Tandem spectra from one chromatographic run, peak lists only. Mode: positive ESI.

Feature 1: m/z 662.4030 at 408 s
50-100% | 337.105
15-50% | 338.105	523.474
4-15% | 140.068	177.114	224.992	239.199	262.887	313.272	325.197	339.098	345.171	351.101	352.220	353.091	415.196	430.281	478.185	485.712	524.471	605.198	628.362

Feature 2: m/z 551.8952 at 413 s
50-100% | 81.032	177.095	184.072	215.142
15-50% | 80.947	157.091	159.138	186.122	190.085	191.021	240.099	321.149	337.108	361.164	425.329	436.772	437.004	478.331	524.902	544.886	549.292	549.337

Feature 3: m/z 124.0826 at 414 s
50-100% | 84.961	107.059

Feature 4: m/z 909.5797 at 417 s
50-100% | 909.577
4-15% | 87.045	88.052	223.112	234.161	281.133	469.245	486.874	517.305	537.031	553.555	584.396	728.532	747.494	763.410	794.475	861.996	863.554	864.582	896.108	905.622	906.470

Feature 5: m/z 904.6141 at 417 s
50-100% | 87.045	863.571	904.623
15-50% | 184.069	283.029	338.114	591.356	784.643
4-15% | 142.945	261.168	284.119	287.160	292.298	352.836	369.960	508.799	601.033	656.933	789.363	818.578	839.038	889.165

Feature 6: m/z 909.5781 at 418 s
50-100% | 909.584
15-50% | 87.041	905.620
4-15% | 115.078	147.081	197.106	203.130	287.241	337.199	368.128	401.227	435.292	436.055	467.962	473.269	507.219	816.390	863.582	864.538	905.665	906.621	907.473

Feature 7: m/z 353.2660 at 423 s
50-100% | 353.266
4-15% | 83.088	90.055	90.976	177.018	184.073	351.189	351.216
0-4% | 139.109	148.976	161.126	169.187	176.070	184.001	228.910	235.185	255.118	285.262	324.331	343.199	351.081	351.301

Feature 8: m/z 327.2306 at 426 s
50-100% | 327.235
4-15% | 99.121	118.030	125.063	130.074	137.061	137.115	152.058	177.161	180.992	183.098	191.142	197.075	201.045	209.084	243.176	245.111	252.136	282.285	285.141	291.193	295.201

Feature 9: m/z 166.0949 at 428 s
50-100% | 124.087	166.097
4-15% | 125.081	139.106	140.920	147.073	148.997
0-4% | 108.043	124.064	143.997	148.086	149.029	149.078	164.181

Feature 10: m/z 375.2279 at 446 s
50-100% | 375.227
4-15% | 81.072	99.121	111.078	149.056	156.946	179.088	196.147	202.093	236.170	237.090	243.134	264.189	283.173	313.206	320.132	336.191	357.933	373.213
0-4% | 252.067	333.277

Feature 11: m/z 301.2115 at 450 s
50-100% | 301.215
15-50% | 248.128	258.248	276.262
4-15% | 83.094	95.088	96.091	96.904	97.071	98.919	109.102	110.104	133.103	162.105	174.912	180.152	234.134	240.216	240.245	250.165	273.201	275.258

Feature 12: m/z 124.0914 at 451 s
50-100% | 83.063	84.049
15-50% | 107.057

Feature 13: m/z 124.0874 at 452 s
50-100% | 124.087
0-4% | 107.057

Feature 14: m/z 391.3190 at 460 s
50-100% | 391.321
4-15% | 83.087	161.017	167.000	181.083	191.010	269.073	285.090	289.107	305.878	344.153	348.152	373.336	375.350	389.243

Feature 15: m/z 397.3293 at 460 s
50-100% | 397.329
4-15% | 132.106	227.073	336.189	337.105	395.192	395.253
0-4% | 147.111	172.085	177.126	181.081	225.148	233.153	237.107	238.202	266.103	267.130	314.762	327.227	339.177	352.982	395.440

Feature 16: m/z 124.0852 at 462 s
50-100% | 124.087
0-4% | 107.057	115.968

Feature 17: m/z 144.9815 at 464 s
50-100% | 121.966
15-50% | 85.040	131.962	144.983
4-15% | 104.047	117.956	126.875	135.968

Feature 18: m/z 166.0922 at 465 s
50-100% | 124.087
15-50% | 125.082
4-15% | 84.041	127.050	147.875	148.089
0-4% | 136.088	148.056

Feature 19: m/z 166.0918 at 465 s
50-100% | 124.086
4-15% | 83.061	107.062	125.054	148.086	149.022	149.070	151.060
0-4% | 111.951

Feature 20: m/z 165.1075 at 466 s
50-100% | 124.088
4-15% | 105.035	107.056	123.091	137.101	148.085	149.092

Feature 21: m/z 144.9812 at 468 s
50-100% | 121.967
4-15% | 85.039	104.045	123.966	131.963	144.980
0-4% | 86.044	87.016	105.041	121.928	130.021

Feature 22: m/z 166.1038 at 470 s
50-100% | 124.088
15-50% | 107.062	125.078
4-15% | 79.055	80.949	81.036	83.062	126.075	147.090	150.104
0-4% | 149.078

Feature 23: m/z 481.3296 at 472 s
50-100% | 337.105	339.230
15-50% | 338.112	481.323
4-15% | 80.951	98.989	166.047	167.096	191.042	202.903	218.911	265.962	271.113	279.155	283.121	283.173	314.860	340.119	340.242	355.772	461.069	461.365

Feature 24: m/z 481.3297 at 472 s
50-100% | 339.228	340.237	481.323
15-50% | 166.091	237.112	337.101
4-15% | 90.975	123.119	124.119	127.140	147.098	153.097	165.091	217.065	218.914	293.272	338.106	339.274	341.240	341.316	395.217	475.875

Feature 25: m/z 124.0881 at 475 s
50-100% | 124.088
0-4% | 83.060	95.088	107.064

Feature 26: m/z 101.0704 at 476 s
50-100% | 101.071
4-15% | 83.085

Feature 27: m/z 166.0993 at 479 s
50-100% | 124.087	166.099
4-15% | 107.061	125.077	148.086
0-4% | 83.060	84.065	85.047	107.014	108.011	122.084	123.045	125.097	133.979

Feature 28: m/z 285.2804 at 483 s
50-100% | 285.282
15-50% | 89.060	103.077
4-15% | 75.045	83.086	85.101	87.048	90.981	93.072	107.072	111.118	169.032	173.164	175.112	177.118	226.224	233.092	240.281	245.140	265.250	266.268	268.232

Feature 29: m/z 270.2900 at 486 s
50-100% | 117.961	123.110	124.089	138.103	150.101	160.968	179.104	230.144	231.120
15-50% | 99.080	162.085	209.125	255.205

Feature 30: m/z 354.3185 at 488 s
50-100% | 331.300	352.355	354.322
15-50% | 79.023	90.978	124.089	125.027	158.959	184.072	195.050	201.134	237.107	239.993	255.120	257.107	283.136	284.828	293.301	308.904	310.198	332.308	335.301

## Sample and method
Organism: Homo sapiens
Mass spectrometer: impact
This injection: extract: ethanol-water (9:1); clinical group: healthy; time: day 12; material: feces; method: C18 reverse phase, ESI positive, Maxis Impact HD
Title: Malawi Legume Study
